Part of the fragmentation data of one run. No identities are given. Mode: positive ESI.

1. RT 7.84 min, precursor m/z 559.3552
Ion m/z      RA
307.268      2
308.272      1
559.353      100

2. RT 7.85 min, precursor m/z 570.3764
Ion m/z      RA
158.965      3
275.148      2
307.269      12
309.283      2
437.243      3
537.340      100
537.842      52
538.343      19
538.843      5

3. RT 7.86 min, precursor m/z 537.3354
Ion m/z      RA
81.070       1
89.060       1
95.086       1
133.087      1
307.265      2
308.269      1
537.335      100

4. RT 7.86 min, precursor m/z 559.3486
Ion m/z      RA
307.265      2
559.348      100

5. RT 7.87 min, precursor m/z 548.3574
Ion m/z      RA
95.086       2
216.921      2
307.266      6
515.322      100
515.823      52
516.325      21
516.826      3
545.409      5

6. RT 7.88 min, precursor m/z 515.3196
Ion m/z      RA
95.086       1
307.262      1
515.319      100

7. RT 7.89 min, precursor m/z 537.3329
Ion m/z      RA
89.059       1
97.100       1
111.119      1
200.952      2
307.266      2
373.682      1
471.292      1
471.794      1
534.322      1
537.332      100

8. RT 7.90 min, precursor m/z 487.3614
Ion m/z      RA
80.950       2
158.965      3
307.266      4
308.267      3
487.359      100

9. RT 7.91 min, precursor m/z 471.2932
Ion m/z      RA
89.059       3
95.088       1
105.071      2
107.085      1
109.100      3
133.085      4
155.069      1
200.948      2
218.100      2
241.233      1
243.120      2
263.226      1
307.267      5
331.170      1
468.789      3
471.293      100

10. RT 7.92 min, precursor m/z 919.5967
Ion m/z      RA
919.597      100

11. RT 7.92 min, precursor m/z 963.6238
Ion m/z      RA
200.952      1
226.948      1
307.263      1
831.548      1
832.548      1
961.607      1
963.622      100

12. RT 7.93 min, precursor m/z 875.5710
Ion m/z      RA
875.571      100

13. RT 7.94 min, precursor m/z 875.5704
Ion m/z      RA
875.570      100

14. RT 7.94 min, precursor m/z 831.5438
Ion m/z      RA
831.545      100

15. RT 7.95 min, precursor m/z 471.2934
Ion m/z      RA
469.315      21
471.295      100

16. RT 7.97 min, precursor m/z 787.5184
Ion m/z      RA
787.518      100

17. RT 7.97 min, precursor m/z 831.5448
Ion m/z      RA
831.545      100

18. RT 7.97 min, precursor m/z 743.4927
Ion m/z      RA
743.492      100

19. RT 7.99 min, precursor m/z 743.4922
Ion m/z      RA
743.492      100

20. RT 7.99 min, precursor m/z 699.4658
Ion m/z      RA
699.466      100

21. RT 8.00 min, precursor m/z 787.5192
Ion m/z      RA
174.954      1
200.951      1
310.927      1
378.910      1
785.502      1
787.518      100

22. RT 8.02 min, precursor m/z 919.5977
Ion m/z      RA
226.951      1
307.260      1
308.264      1
917.569      1
919.596      100

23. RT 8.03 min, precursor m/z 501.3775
Ion m/z      RA
90.976       2
158.965      12
226.949      4
471.296      2
501.376      100

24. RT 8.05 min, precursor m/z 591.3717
Ion m/z      RA
67.052       1
81.071       2
89.060       2
95.086       3
123.119      1
133.083      1
200.949      2
283.263      5
284.274      1
307.264      22
308.267      4
325.211      2
589.439      2
591.372      100

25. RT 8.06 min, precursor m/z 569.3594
Ion m/z      RA
567.387      100
569.359      29

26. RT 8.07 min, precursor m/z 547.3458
Ion m/z      RA
283.264      6
284.268      1
307.265      2
545.399      1
547.345      100

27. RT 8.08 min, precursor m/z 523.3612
Ion m/z      RA
243.120      1
283.264      5
284.267      1
523.361      100

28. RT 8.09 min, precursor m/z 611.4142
Ion m/z      RA
128.952      3
200.951      45
216.923      6
226.947      4
336.930      8
547.347      10
547.844      5
577.371      4
609.406      3
611.413      100

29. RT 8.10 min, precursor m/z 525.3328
Ion m/z      RA
283.264      7
284.267      1
523.361      52
525.332      100

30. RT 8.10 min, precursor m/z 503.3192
Ion m/z      RA
283.263      6
284.267      2
307.261      1
503.319      100

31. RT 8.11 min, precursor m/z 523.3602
Ion m/z      RA
216.923      4
283.262      10
523.361      100

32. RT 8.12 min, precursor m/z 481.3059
Ion m/z      RA
216.925      1
283.264      6
479.334      4
481.306      100

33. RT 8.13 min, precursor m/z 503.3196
Ion m/z      RA
283.264      5
284.263      2
307.264      2
501.383      2
503.318      100

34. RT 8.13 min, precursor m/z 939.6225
Ion m/z      RA
283.264      1
284.269      1
939.622      100

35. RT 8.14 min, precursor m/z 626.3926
Ion m/z      RA
90.976       1
158.963      1
216.925      1
226.952      1
309.279      4
456.987      1
478.991      1
541.006      2
542.012      1
559.030      1
560.022      1
623.029      15
624.033      4
626.392      100

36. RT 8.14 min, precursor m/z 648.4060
Ion m/z      RA
200.949      4
242.936      4
307.262      15
309.277      6
582.364      14
582.872      8
645.433      4
648.405      100

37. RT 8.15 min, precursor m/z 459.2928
Ion m/z      RA
200.201      5
283.268      10
457.352      6
459.292      100

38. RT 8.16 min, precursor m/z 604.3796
Ion m/z      RA
200.952      1
309.278      4
310.282      1
604.379      100

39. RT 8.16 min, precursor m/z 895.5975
Ion m/z      RA
226.949      1
895.596      100

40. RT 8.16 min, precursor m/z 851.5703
Ion m/z      RA
851.570      100

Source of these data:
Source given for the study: Marine Sediment
Acquired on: impact
Sample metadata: method: C18 RP-UHPLC, positive mode, Bruker maXis Impact; extract: 50% methanol; material: marine reef sediment
Dataset: SEED Sediment Samples Dec 2018
